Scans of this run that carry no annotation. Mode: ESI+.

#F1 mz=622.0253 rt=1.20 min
idx,ProductMz,Abundance
1,245.938,629
2,246.923,569
3,270.980,449
4,363.047,509
5,365.139,509
6,426.838,509
7,462.720,464
8,476.384,494
9,477.982,1393
10,622.029,10000

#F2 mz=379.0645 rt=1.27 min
idx,ProductMz,Abundance
1,105.031,800
2,147.044,3635
3,199.048,545
4,233.020,1619
5,237.037,564
6,257.912,600
7,280.067,582
8,295.019,545
9,304.049,637
10,379.066,10000

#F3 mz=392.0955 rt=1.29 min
idx,ProductMz,Abundance
1,127.038,10000
2,143.035,1577
3,145.053,1621
4,203.052,2207
5,230.037,4956
6,232.093,3198
7,235.996,1306
8,320.925,1351
9,390.164,1487
10,392.100,8604

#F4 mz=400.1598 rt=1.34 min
idx,ProductMz,Abundance
1,101.061,418
2,121.065,1876
3,127.039,661
4,152.108,1107
5,303.044,580
6,332.843,594
7,335.117,499
8,356.163,1241
9,385.170,432
10,400.162,10000

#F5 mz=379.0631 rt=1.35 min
idx,ProductMz,Abundance
1,147.042,2111
2,169.024,948
3,202.086,612
4,202.103,1055
5,220.119,1238
6,233.028,2371
7,297.229,489
8,312.911,489
9,377.140,1758
10,379.067,10000

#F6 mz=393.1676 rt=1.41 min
idx,ProductMz,Abundance
1,175.062,655
2,189.076,1917
3,190.086,2263
4,216.100,840
5,232.094,1237
6,234.080,671
7,234.111,10000
8,235.114,954
9,308.170,1229
10,393.167,1245

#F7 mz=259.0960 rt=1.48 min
idx,ProductMz,Abundance
1,86.096,437
2,132.103,1046
3,147.044,2808
4,189.057,397
5,217.050,974
6,227.067,477
7,229.047,510
8,234.949,497
9,243.105,550
10,259.097,10000

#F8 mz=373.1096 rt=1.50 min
idx,ProductMz,Abundance
1,105.032,1626
2,119.047,1696
3,124.035,2227
4,147.014,1626
5,147.045,10000
6,148.045,1484
7,175.024,1591
8,327.151,2227
9,371.166,1979
10,373.105,8975

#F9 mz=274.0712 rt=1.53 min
idx,ProductMz,Abundance
1,105.033,4355
2,157.070,5161
3,181.067,7583
4,188.969,5322
5,227.075,4194
6,234.946,8550
7,252.968,7095
8,257.947,5000
9,264.070,6772
10,274.071,10000

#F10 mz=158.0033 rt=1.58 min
idx,ProductMz,Abundance
1,98.978,1428
2,106.992,9487
3,116.977,1600
4,124.976,1943
5,125.001,10000
6,133.980,3086
7,136.947,1600
8,142.987,1943
9,152.953,1658
10,158.002,7715

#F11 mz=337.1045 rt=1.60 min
idx,ProductMz,Abundance
1,85.023,538
2,145.063,554
3,147.043,554
4,177.011,665
5,230.931,475
6,245.111,506
7,268.071,712
8,294.923,475
9,312.933,696
10,337.102,10000

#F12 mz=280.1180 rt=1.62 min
idx,ProductMz,Abundance
1,145.108,1469
2,177.051,3391
3,206.016,1294
4,209.010,1748
5,220.061,4197
6,220.085,1504
7,221.069,1714
8,235.086,1818
9,237.153,1538
10,280.116,10000

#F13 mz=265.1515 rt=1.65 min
idx,ProductMz,Abundance
1,89.108,377
2,117.032,524
3,145.029,2832
4,146.033,379
5,149.059,894
6,177.054,10000
7,178.058,1081
8,248.128,674
9,265.155,5791

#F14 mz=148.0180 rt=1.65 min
idx,ProductMz,Abundance
1,91.053,2849
2,119.029,1709
3,119.049,10000
4,120.052,2026
5,130.006,791
6,136.943,570
7,148.019,2944

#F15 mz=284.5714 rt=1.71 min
idx,ProductMz,Abundance
1,147.044,506
2,163.038,10000
3,165.044,485
4,183.043,597
5,200.989,516
6,219.017,1294
7,264.050,526
8,273.060,3872
9,274.074,485
10,279.023,657

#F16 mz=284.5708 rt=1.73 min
idx,ProductMz,Abundance
1,147.997,1836
2,155.032,1445
3,163.038,10000
4,171.004,1484
5,187.033,1523
6,201.012,1484
7,237.032,2891
8,272.046,1836
9,273.026,1875
10,273.068,9492

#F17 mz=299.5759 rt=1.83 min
idx,ProductMz,Abundance
1,133.029,2800
2,175.039,2200
3,193.051,10000
4,194.053,2250
5,231.104,2749
6,270.021,2100
7,279.059,8652
8,288.037,2150
9,288.081,4099
10,297.074,2649

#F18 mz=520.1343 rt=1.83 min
idx,ProductMz,Abundance
1,85.029,861
2,177.054,810
3,193.049,10000
4,194.055,1218
5,215.030,2405
6,331.103,1295
7,355.103,4070
8,356.104,823
9,501.159,1180
10,520.135,6396

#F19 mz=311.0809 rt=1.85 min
idx,ProductMz,Abundance
1,105.029,1385
2,146.982,614
3,219.022,684
4,221.163,649
5,270.057,632
6,279.061,10000
7,280.063,1685
8,285.022,632
9,288.068,1281
10,309.129,825

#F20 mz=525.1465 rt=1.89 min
idx,ProductMz,Abundance
1,152.106,295
2,160.092,275
3,175.027,295
4,207.065,576
5,274.069,10000
6,275.070,630
7,322.146,328
8,337.107,543
9,517.547,308
10,523.137,1649

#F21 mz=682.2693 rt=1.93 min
idx,ProductMz,Abundance
1,152.110,1573
2,175.039,1447
3,203.085,534
4,207.065,6543
5,208.068,899
6,264.056,534
7,314.980,464
8,369.130,1138
9,520.210,1250
10,682.273,10000

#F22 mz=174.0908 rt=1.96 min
idx,ProductMz,Abundance
1,98.009,813
2,115.036,1307
3,132.003,1979
4,142.967,919
5,142.985,919
6,143.055,1060
7,150.013,2438
8,160.991,1378
9,162.017,1096
10,174.089,10000

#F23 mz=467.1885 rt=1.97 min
idx,ProductMz,Abundance
1,121.064,473
2,151.039,1649
3,152.106,568
4,161.133,521
5,176.070,2421
6,289.054,4448
7,464.191,1920
8,465.172,771
9,465.223,5435
10,467.192,10000

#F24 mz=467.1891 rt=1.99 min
idx,ProductMz,Abundance
1,206.043,1077
2,245.060,1077
3,271.118,2681
4,279.092,974
5,289.052,5693
6,297.097,1064
7,315.109,1692
8,401.114,948
9,465.224,1128
10,467.187,10000

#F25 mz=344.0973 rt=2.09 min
idx,ProductMz,Abundance
1,95.052,273
2,97.066,220
3,116.047,410
4,134.060,10000
5,135.063,1134
6,155.032,232
7,163.075,451
8,181.050,433
9,264.050,226
10,344.095,1740

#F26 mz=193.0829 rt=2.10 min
idx,ProductMz,Abundance
1,91.044,454
2,105.071,476
3,157.982,844
4,169.041,649
5,176.030,649
6,178.923,476
7,180.047,823
8,186.933,541
9,190.059,627
10,193.085,10000

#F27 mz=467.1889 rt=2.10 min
idx,ProductMz,Abundance
1,153.126,1729
2,162.138,626
3,244.998,626
4,245.061,805
5,289.051,5679
6,290.056,626
7,327.208,1192
8,450.048,715
9,465.195,939
10,467.191,10000

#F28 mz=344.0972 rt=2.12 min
idx,ProductMz,Abundance
1,116.046,1111
2,134.060,10000
3,135.052,975
4,137.063,1111
5,188.053,1246
6,294.123,975
7,317.137,1165
8,320.870,1003
9,334.070,948
10,335.080,1301

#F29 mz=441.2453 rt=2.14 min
idx,ProductMz,Abundance
1,145.050,936
2,179.112,689
3,203.050,1237
4,259.056,954
5,263.074,1042
6,289.058,4224
7,439.122,1060
8,439.189,2031
9,439.235,3040
10,441.246,10000

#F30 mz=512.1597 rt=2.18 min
idx,ProductMz,Abundance
1,131.051,414
2,175.040,1219
3,187.037,542
4,187.074,486
5,201.055,598
6,229.086,10000
7,230.088,2247
8,335.089,374
9,391.134,2056
10,509.189,932

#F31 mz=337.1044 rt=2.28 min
idx,ProductMz,Abundance
1,105.076,676
2,130.999,589
3,256.083,607
4,271.310,710
5,272.080,832
6,276.924,728
7,294.913,815
8,295.929,1109
9,312.932,710
10,337.106,10000

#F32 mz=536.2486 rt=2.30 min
idx,ProductMz,Abundance
1,121.028,1882
2,121.065,1737
3,152.106,3506
4,201.053,548
5,207.066,1417
6,223.097,7622
7,369.112,569
8,385.147,610
9,533.173,558
10,536.250,10000

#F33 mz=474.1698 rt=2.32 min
idx,ProductMz,Abundance
1,126.024,792
2,127.032,1541
3,185.097,6118
4,186.104,1720
5,203.072,1478
6,223.061,598
7,245.084,550
8,430.180,10000
9,431.187,2139
10,474.170,8271

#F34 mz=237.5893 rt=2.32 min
idx,ProductMz,Abundance
1,91.055,681
2,127.033,2460
3,175.040,1956
4,186.106,3430
5,187.037,970
6,187.118,609
7,203.070,10000
8,204.073,1331
9,230.096,5991
10,231.097,537

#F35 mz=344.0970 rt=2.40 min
idx,ProductMz,Abundance
1,121.103,668
2,134.060,10000
3,163.069,1276
4,190.990,688
5,197.051,648
6,266.988,648
7,288.946,911
8,292.117,648
9,335.105,769
10,344.093,891

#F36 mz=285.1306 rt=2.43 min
idx,ProductMz,Abundance
1,139.041,252
2,156.032,304
3,198.045,282
4,199.047,371
5,215.061,252
6,254.043,312
7,258.079,431
8,271.044,401
9,273.074,356
10,285.130,10000

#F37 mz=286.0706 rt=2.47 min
idx,ProductMz,Abundance
1,113.964,1021
2,161.132,1081
3,207.064,1051
4,221.215,1321
5,244.932,1201
6,245.035,1051
7,246.779,1171
8,261.072,2252
9,271.046,1532
10,286.073,10000

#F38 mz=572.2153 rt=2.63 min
idx,ProductMz,Abundance
1,190.085,2185
2,207.064,2083
3,234.114,10000
4,235.114,1670
5,364.164,948
6,366.155,1320
7,396.163,1691
8,482.155,1237
9,569.201,1257
10,572.214,7876

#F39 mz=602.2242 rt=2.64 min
idx,ProductMz,Abundance
1,147.042,814
2,159.081,923
3,190.087,1205
4,207.063,1691
5,234.112,10000
6,235.116,1831
7,249.112,2786
8,267.121,1877
9,396.163,1409
10,602.230,4929

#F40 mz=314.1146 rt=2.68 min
idx,ProductMz,Abundance
1,109.026,1572
2,147.043,1730
3,149.060,10000
4,161.071,1257
5,225.079,1636
6,243.041,1289
7,273.087,1666
8,282.095,2610
9,300.050,2013
10,314.116,1510

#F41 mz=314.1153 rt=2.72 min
idx,ProductMz,Abundance
1,149.061,10000
2,150.059,2524
3,151.038,2864
4,229.085,1990
5,241.033,2379
6,264.092,1990
7,270.036,1893
8,271.071,2087
9,302.092,2427
10,312.114,2281

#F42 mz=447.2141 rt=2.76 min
idx,ProductMz,Abundance
1,121.062,3071
2,121.100,5186
3,134.059,10000
4,149.094,2117
5,293.131,2324
6,299.118,3984
7,311.148,3279
8,317.127,4607
9,363.096,2407
10,447.217,8008

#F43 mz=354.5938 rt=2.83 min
idx,ProductMz,Abundance
1,121.032,1940
2,153.019,4739
3,177.052,3284
4,260.032,2201
5,291.037,2313
6,301.069,4216
7,303.083,2537
8,325.076,7461
9,334.084,7798
10,343.091,10000

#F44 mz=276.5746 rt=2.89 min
idx,ProductMz,Abundance
1,147.045,2355
2,191.031,2484
3,207.063,10000
4,208.069,2097
5,222.046,2710
6,252.959,2710
7,256.056,2903
8,257.965,2162
9,265.080,1936
10,266.083,2323

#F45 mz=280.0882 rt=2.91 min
idx,ProductMz,Abundance
1,85.028,1724
2,178.051,392
3,193.082,444
4,219.012,382
5,236.034,619
6,237.027,732
7,239.029,444
8,269.066,433
9,272.063,506
10,280.089,10000

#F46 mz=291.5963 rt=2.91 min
idx,ProductMz,Abundance
1,216.065,526
2,219.016,681
3,221.044,507
4,237.026,1262
5,254.048,884
6,269.071,616
7,271.085,606
8,272.057,646
9,280.089,10000
10,287.076,601

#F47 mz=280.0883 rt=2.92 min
idx,ProductMz,Abundance
1,85.028,1741
2,95.048,918
3,129.056,1076
4,133.106,1234
5,216.065,949
6,219.016,1393
7,261.087,1044
8,270.063,1519
9,271.087,1614
10,280.090,10000

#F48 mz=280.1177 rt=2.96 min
idx,ProductMz,Abundance
1,88.040,3262
2,91.053,5381
3,116.071,6636
4,162.074,10000
5,206.084,1316
6,222.029,1445
7,234.077,2502
8,234.112,2046
9,262.105,1931
10,280.116,5752

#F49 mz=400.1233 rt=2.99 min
idx,ProductMz,Abundance
1,116.045,535
2,134.061,4705
3,135.064,451
4,152.070,10000
5,153.074,1559
6,207.061,419
7,275.985,271
8,311.083,303
9,370.115,258
10,398.172,690

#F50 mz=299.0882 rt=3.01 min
idx,ProductMz,Abundance
1,121.033,1605
2,127.038,1399
3,133.112,1070
4,202.999,1276
5,214.092,1893
6,222.031,1235
7,278.137,1070
8,292.931,1440
9,297.241,2058
10,299.090,10000

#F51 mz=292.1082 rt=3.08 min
idx,ProductMz,Abundance
1,133.107,372
2,157.074,1707
3,175.043,503
4,205.047,503
5,227.103,995
6,251.069,580
7,269.079,678
8,270.091,460
9,275.090,449
10,292.105,10000

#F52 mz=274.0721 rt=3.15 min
idx,ProductMz,Abundance
1,175.037,358
2,189.935,370
3,202.088,616
4,203.088,526
5,226.084,403
6,234.953,1041
7,256.125,594
8,259.045,1411
9,266.031,537
10,274.070,10000

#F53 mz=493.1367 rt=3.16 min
idx,ProductMz,Abundance
1,105.033,2878
2,175.040,3845
3,178.064,1567
4,224.108,4502
5,242.118,3589
6,245.080,10000
7,252.084,1254
8,373.178,1311
9,415.146,1282
10,491.180,2365

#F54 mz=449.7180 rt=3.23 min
idx,ProductMz,Abundance
1,159.089,1499
2,189.079,730
3,198.129,965
4,226.119,2438
5,240.101,1421
6,273.065,6152
7,288.087,10000
8,289.090,1682
9,371.671,861
10,400.179,1278

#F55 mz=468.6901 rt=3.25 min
idx,ProductMz,Abundance
1,130.066,1813
2,243.053,935
3,289.059,944
4,304.084,1691
5,305.083,623
6,396.151,887
7,454.691,765
8,460.174,954
9,466.138,1436
10,468.690,10000

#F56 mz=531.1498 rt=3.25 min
idx,ProductMz,Abundance
1,119.048,401
2,147.042,623
3,175.037,2009
4,176.041,395
5,207.065,10000
6,208.072,1074
7,225.075,284
8,351.109,506
9,369.115,1603
10,370.115,468

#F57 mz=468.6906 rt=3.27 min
idx,ProductMz,Abundance
1,130.065,1113
2,177.054,1428
3,201.010,966
4,304.093,924
5,404.665,1177
6,406.035,1135
7,419.168,966
8,466.135,1471
9,466.700,945
10,468.688,10000

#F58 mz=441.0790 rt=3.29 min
idx,ProductMz,Abundance
1,127.036,671
2,129.018,490
3,145.044,499
4,154.063,652
5,159.027,689
6,195.103,490
7,219.099,1052
8,261.106,716
9,291.051,870
10,441.081,10000

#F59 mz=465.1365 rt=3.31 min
idx,ProductMz,Abundance
1,119.084,895
2,147.053,654
3,148.049,710
4,159.114,696
5,207.065,724
6,231.045,753
7,323.053,611
8,421.144,2372
9,422.150,810
10,465.139,10000

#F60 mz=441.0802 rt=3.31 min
idx,ProductMz,Abundance
1,86.035,1525
2,105.022,1400
3,127.038,5249
4,145.047,1949
5,147.027,1125
6,159.025,1100
7,195.100,3374
8,231.051,1125
9,261.112,1949
10,441.079,10000

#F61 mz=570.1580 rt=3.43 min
idx,ProductMz,Abundance
1,147.043,4480
2,177.033,4790
3,180.051,1741
4,226.054,5859
5,275.052,2808
6,404.093,10000
7,405.095,2524
8,552.142,9448
9,553.149,2227
10,570.158,2375

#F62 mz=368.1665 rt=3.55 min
idx,ProductMz,Abundance
1,82.026,909
2,158.999,1042
3,175.039,1042
4,207.065,1752
5,242.048,1108
6,254.020,798
7,328.654,820
8,359.161,1730
9,366.139,842
10,368.169,10000

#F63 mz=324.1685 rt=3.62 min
idx,ProductMz,Abundance
1,134.059,10000
2,160.076,3157
3,239.075,2180
4,278.138,2218
5,282.077,1616
6,292.140,2030
7,300.135,2068
8,306.143,3948
9,315.144,3196
10,324.170,5825

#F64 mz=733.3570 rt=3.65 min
idx,ProductMz,Abundance
1,354.654,3330
2,376.668,8242
3,377.169,3484
4,664.351,4551
5,692.336,10000
6,693.340,3857
7,708.374,2700
8,714.385,5293
9,715.388,2937
10,733.356,8540

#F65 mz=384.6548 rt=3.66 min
idx,ProductMz,Abundance
1,95.052,842
2,105.034,10000
3,121.027,728
4,193.189,518
5,207.096,615
6,268.075,550
7,346.694,631
8,363.148,1165
9,383.074,1829
10,384.656,5420

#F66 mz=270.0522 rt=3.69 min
idx,ProductMz,Abundance
1,95.030,1337
2,105.034,10000
3,139.969,1466
4,144.988,1207
5,186.990,1422
6,191.017,1810
7,218.218,1724
8,260.097,1466
9,266.996,1466
10,268.183,1293

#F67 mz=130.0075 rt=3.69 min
idx,ProductMz,Abundance
1,78.997,5762
2,83.085,1780
3,108.993,2203
4,119.011,932
5,125.013,1271
6,127.013,2881
7,130.011,10000

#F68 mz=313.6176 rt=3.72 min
idx,ProductMz,Abundance
1,93.072,1731
2,116.985,3640
3,149.059,10000
4,173.030,1908
5,219.121,1484
6,229.110,1307
7,259.110,2014
8,263.089,1766
9,271.103,1449
10,272.100,2438

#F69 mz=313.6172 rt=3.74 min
idx,ProductMz,Abundance
1,149.059,10000
2,150.062,1038
3,177.052,1981
4,210.059,1100
5,229.101,1981
6,243.101,1226
7,249.071,1006
8,259.111,1510
9,275.087,1100
10,302.106,1100

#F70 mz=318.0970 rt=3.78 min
idx,ProductMz,Abundance
1,109.071,1624
2,242.042,2140
3,246.035,2472
4,253.040,1660
5,260.028,1439
6,285.069,2769
7,288.052,5205
8,289.054,2103
9,303.071,10000
10,318.093,8892

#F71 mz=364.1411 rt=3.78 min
idx,ProductMz,Abundance
1,98.975,10000
2,116.987,5874
3,229.097,7886
4,232.094,5566
5,245.095,8555
6,250.104,6030
7,259.110,8711
8,263.095,6445
9,272.100,8506
10,302.115,5723

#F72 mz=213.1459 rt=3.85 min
idx,ProductMz,Abundance
1,84.963,816
2,102.965,656
3,142.983,1328
4,144.000,1312
5,149.996,544
6,162.008,496
7,169.032,896
8,199.054,496
9,202.057,528
10,213.146,10000

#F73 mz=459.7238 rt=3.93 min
idx,ProductMz,Abundance
1,268.100,417
2,294.153,385
3,307.123,385
4,353.664,492
5,368.171,610
6,381.180,492
7,425.077,417
8,445.731,641
9,446.236,545
10,459.725,10000

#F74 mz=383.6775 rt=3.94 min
idx,ProductMz,Abundance
1,304.131,243
2,354.657,213
3,360.678,333
4,368.673,381
5,369.176,339
6,369.681,219
7,370.180,213
8,374.672,1026
9,375.171,312
10,383.676,10000

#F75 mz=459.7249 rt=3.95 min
idx,ProductMz,Abundance
1,201.051,438
2,218.099,363
3,221.084,419
4,222.120,363
5,271.096,513
6,353.666,531
7,397.714,531
8,445.730,718
9,457.303,392
10,459.725,10000

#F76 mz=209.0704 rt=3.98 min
idx,ProductMz,Abundance
1,84.960,4614
2,125.985,3589
3,143.997,4016
4,162.005,4016
5,176.041,5981
6,184.970,10000
7,189.054,4785
8,193.124,5215
9,200.069,5386
10,201.058,4187

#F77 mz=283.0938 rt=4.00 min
idx,ProductMz,Abundance
1,105.069,575
2,125.059,713
3,176.044,713
4,191.022,483
5,213.041,804
6,219.082,575
7,242.983,575
8,270.109,851
9,281.087,1265
10,283.095,10000

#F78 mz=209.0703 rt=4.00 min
idx,ProductMz,Abundance
1,84.961,3000
2,97.991,4438
3,115.999,2812
4,143.996,2812
5,174.986,2812
6,184.969,4250
7,186.057,2937
8,189.055,9438
9,201.054,3687
10,209.070,10000

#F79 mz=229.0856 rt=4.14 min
idx,ProductMz,Abundance
1,131.048,689
2,164.814,540
3,175.038,2068
4,176.043,784
5,187.036,608
6,201.055,527
7,204.980,514
8,213.053,892
9,214.061,770
10,229.083,10000

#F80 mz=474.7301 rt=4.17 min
idx,ProductMz,Abundance
1,105.019,365
2,136.053,365
3,198.084,434
4,450.713,365
5,462.119,521
6,465.724,1155
7,466.218,391
8,466.246,373
9,468.221,399
10,474.729,10000

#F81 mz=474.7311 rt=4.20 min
idx,ProductMz,Abundance
1,339.652,461
2,354.654,587
3,430.095,424
4,459.729,795
5,460.226,475
6,460.729,394
7,462.117,535
8,465.724,490
9,466.226,654
10,474.730,10000

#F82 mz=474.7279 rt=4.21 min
idx,ProductMz,Abundance
1,199.059,308
2,298.069,319
3,372.678,296
4,459.723,336
5,460.223,353
6,465.722,718
7,466.225,564
8,467.735,393
9,472.222,1384
10,474.730,10000

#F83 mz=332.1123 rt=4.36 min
idx,ProductMz,Abundance
1,105.030,624
2,149.060,1824
3,192.046,928
4,260.052,1616
5,274.070,800
6,275.094,704
7,302.070,1200
8,303.082,736
9,317.093,4385
10,332.115,10000

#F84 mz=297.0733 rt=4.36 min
idx,ProductMz,Abundance
1,119.082,1013
2,140.070,1146
3,147.021,1057
4,212.933,1586
5,220.179,1410
6,255.135,1013
7,259.127,1630
8,287.138,1146
9,293.063,1101
10,297.073,10000

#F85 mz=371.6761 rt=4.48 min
idx,ProductMz,Abundance
1,207.063,567
2,230.127,472
3,236.085,498
4,285.147,455
5,326.658,481
6,335.675,438
7,340.657,627
8,349.102,387
9,349.664,1185
10,371.677,10000

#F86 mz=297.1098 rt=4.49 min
idx,ProductMz,Abundance
1,149.109,323
2,157.061,356
3,186.108,523
4,191.064,312
5,205.092,345
6,236.108,479
7,242.092,367
8,282.098,813
9,295.237,446
10,297.110,10000

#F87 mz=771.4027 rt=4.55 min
idx,ProductMz,Abundance
1,159.092,1663
2,187.084,1254
3,286.143,2112
4,395.110,2017
5,396.111,3394
6,454.230,1499
7,455.205,1076
8,743.413,1008
9,753.393,2534
10,771.404,10000

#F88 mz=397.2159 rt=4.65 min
idx,ProductMz,Abundance
1,145.063,593
2,155.085,1903
3,158.073,867
4,173.095,2700
5,197.097,1492
6,199.112,911
7,265.158,1447
8,303.137,10000
9,304.141,1799
10,397.216,1509

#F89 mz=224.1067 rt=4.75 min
idx,ProductMz,Abundance
1,105.034,10000
2,106.035,626
3,109.106,1073
4,123.116,779
5,135.118,460
6,194.992,703
7,199.995,958
8,205.193,3755
9,213.063,447
10,224.108,5225

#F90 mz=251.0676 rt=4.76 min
idx,ProductMz,Abundance
1,155.082,628
2,160.071,628
3,166.090,704
4,172.081,578
5,198.912,553
6,227.105,829
7,231.122,553
8,242.098,754
9,243.207,729
10,251.069,10000

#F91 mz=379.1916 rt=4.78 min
idx,ProductMz,Abundance
1,95.011,1011
2,149.134,236
3,159.008,10000
4,160.009,450
5,161.006,391
6,379.189,2554

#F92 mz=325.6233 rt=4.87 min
idx,ProductMz,Abundance
1,84.960,3625
2,95.014,5933
3,147.080,4175
4,205.201,6372
5,239.071,9229
6,266.119,5933
7,280.126,4065
8,282.101,10000
9,297.111,4944
10,302.093,3735

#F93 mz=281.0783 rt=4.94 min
idx,ProductMz,Abundance
1,144.081,928
2,145.089,1263
3,193.149,902
4,197.089,1083
5,201.914,876
6,217.008,928
7,224.959,902
8,240.952,928
9,246.132,876
10,281.076,10000

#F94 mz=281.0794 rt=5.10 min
idx,ProductMz,Abundance
1,111.078,833
2,131.047,995
3,145.035,887
4,216.053,779
5,220.965,833
6,221.072,699
7,243.034,672
8,258.916,779
9,277.926,1075
10,281.080,10000

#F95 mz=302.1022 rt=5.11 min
idx,ProductMz,Abundance
1,201.040,406
2,229.043,455
3,259.068,435
4,259.093,1039
5,266.931,376
6,269.064,821
7,272.054,4224
8,286.070,514
9,287.082,2671
10,302.104,10000

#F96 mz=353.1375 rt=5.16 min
idx,ProductMz,Abundance
1,109.102,1224
2,162.069,1388
3,201.052,1266
4,215.074,2367
5,233.082,10000
6,247.132,1592
7,251.105,1306
8,279.938,1183
9,351.136,1224
10,353.141,5796

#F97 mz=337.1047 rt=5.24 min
idx,ProductMz,Abundance
1,132.098,838
2,170.913,1081
3,177.060,892
4,224.038,1081
5,242.081,919
6,268.957,811
7,281.026,892
8,305.893,703
9,330.118,892
10,337.104,10000

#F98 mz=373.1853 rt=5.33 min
idx,ProductMz,Abundance
1,101.056,933
2,111.045,1937
3,169.091,933
4,180.097,1005
5,187.097,5073
6,201.994,789
7,231.043,1148
8,245.137,2273
9,345.063,1627
10,373.188,10000

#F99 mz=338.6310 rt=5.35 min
idx,ProductMz,Abundance
1,95.047,733
2,98.975,2029
3,116.987,864
4,135.079,903
5,139.998,668
6,216.117,1008
7,234.088,1047
8,264.107,942
9,273.103,1125
10,337.102,10000

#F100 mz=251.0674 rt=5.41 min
idx,ProductMz,Abundance
1,251.067,10000

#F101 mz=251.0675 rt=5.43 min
idx,ProductMz,Abundance
1,206.248,51
2,251.067,10000

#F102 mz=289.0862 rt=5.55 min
idx,ProductMz,Abundance
1,155.088,545
2,211.072,571
3,229.084,2142
4,230.090,504
5,251.069,862
6,257.067,2849
7,266.071,7368
8,275.075,10000
9,278.084,576
10,287.084,576

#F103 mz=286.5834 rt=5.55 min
idx,ProductMz,Abundance
1,183.079,986
2,211.076,910
3,229.089,4399
4,230.087,910
5,248.061,1506
6,257.066,3479
7,266.070,9824
8,273.069,867
9,275.075,10000
10,285.041,1420

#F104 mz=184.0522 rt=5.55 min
idx,ProductMz,Abundance
1,115.031,1074
2,129.071,919
3,138.032,832
4,152.028,1871
5,155.084,797
6,159.966,1543
7,161.035,9980
8,170.041,10000
9,179.050,2668
10,182.052,1993

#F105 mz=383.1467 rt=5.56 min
idx,ProductMz,Abundance
1,175.037,436
2,229.082,406
3,257.067,551
4,266.072,1904
5,275.078,436
6,303.052,454
7,362.099,385
8,371.106,2340
9,380.112,927
10,383.146,10000

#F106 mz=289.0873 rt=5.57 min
idx,ProductMz,Abundance
1,161.034,814
2,229.085,3079
3,230.087,1148
4,251.069,1869
5,257.069,3079
6,266.069,10000
7,275.075,9697
8,276.078,1190
9,277.073,1064
10,284.078,804

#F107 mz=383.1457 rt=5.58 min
idx,ProductMz,Abundance
1,183.083,913
2,229.086,1689
3,257.067,3037
4,266.071,3352
5,275.073,3296
6,303.059,1716
7,371.102,5913
8,372.110,994
9,380.104,2603
10,383.147,10000

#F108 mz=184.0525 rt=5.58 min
idx,ProductMz,Abundance
1,97.969,699
2,156.089,823
3,157.066,823
4,159.967,1111
5,161.036,10000
6,169.976,803
7,170.041,7139
8,173.045,1338
9,179.044,3787
10,182.049,4033

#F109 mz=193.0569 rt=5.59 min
idx,ProductMz,Abundance
1,135.044,1083
2,143.025,1263
3,152.037,2268
4,161.035,10000
5,170.041,5747
6,170.205,1315
7,179.049,5566
8,182.051,1417
9,184.050,2423
10,193.054,9819

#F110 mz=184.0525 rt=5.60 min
idx,ProductMz,Abundance
1,113.964,2434
2,128.060,1642
3,133.041,1583
4,142.041,939
5,152.030,1642
6,159.969,1583
7,161.037,8857
8,170.042,10000
9,173.198,1027
10,179.042,3784

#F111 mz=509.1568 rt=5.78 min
idx,ProductMz,Abundance
1,249.182,474
2,251.066,3706
3,252.071,461
4,259.094,582
5,269.075,716
6,281.078,10000
7,282.083,1794
8,299.089,2939
9,300.091,665
10,401.111,677

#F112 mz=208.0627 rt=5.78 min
idx,ProductMz,Abundance
1,114.970,861
2,147.020,2119
3,176.040,1148
4,176.175,817
5,184.960,1060
6,185.046,8633
7,188.036,1192
8,194.053,10000
9,200.040,883
10,208.060,4062

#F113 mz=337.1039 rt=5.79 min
idx,ProductMz,Abundance
1,134.061,723
2,201.161,798
3,259.095,692
4,290.062,1191
5,296.079,2308
6,305.085,10000
7,306.087,819
8,308.086,702
9,317.091,692
10,337.102,5435

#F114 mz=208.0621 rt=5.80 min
idx,ProductMz,Abundance
1,128.060,603
2,147.045,924
3,176.040,2041
4,185.046,10000
5,194.053,6523
6,199.002,565
7,199.053,911
8,200.047,886
9,206.059,668
10,208.062,4326

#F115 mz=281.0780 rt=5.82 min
idx,ProductMz,Abundance
1,280.129,66
2,281.078,10000

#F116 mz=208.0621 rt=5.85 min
idx,ProductMz,Abundance
1,84.961,2288
2,143.995,1703
3,167.035,1533
4,176.043,1313
5,176.203,1241
6,185.046,10000
7,194.050,6108
8,198.068,1362
9,200.046,1168
10,208.064,3091

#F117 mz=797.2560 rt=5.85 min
idx,ProductMz,Abundance
1,281.078,10000
2,282.080,1436
3,299.089,2854
4,539.111,203
5,539.164,2295
6,540.174,629

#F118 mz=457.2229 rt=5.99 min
idx,ProductMz,Abundance
1,197.098,2839
2,229.082,10000
3,255.105,3362
4,283.131,4453
5,295.164,2620
6,297.184,3450
7,341.138,2969
8,341.171,3013
9,439.210,8164
10,457.220,3667

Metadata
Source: Citrus sinensis
MS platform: maXis 4G
Preparation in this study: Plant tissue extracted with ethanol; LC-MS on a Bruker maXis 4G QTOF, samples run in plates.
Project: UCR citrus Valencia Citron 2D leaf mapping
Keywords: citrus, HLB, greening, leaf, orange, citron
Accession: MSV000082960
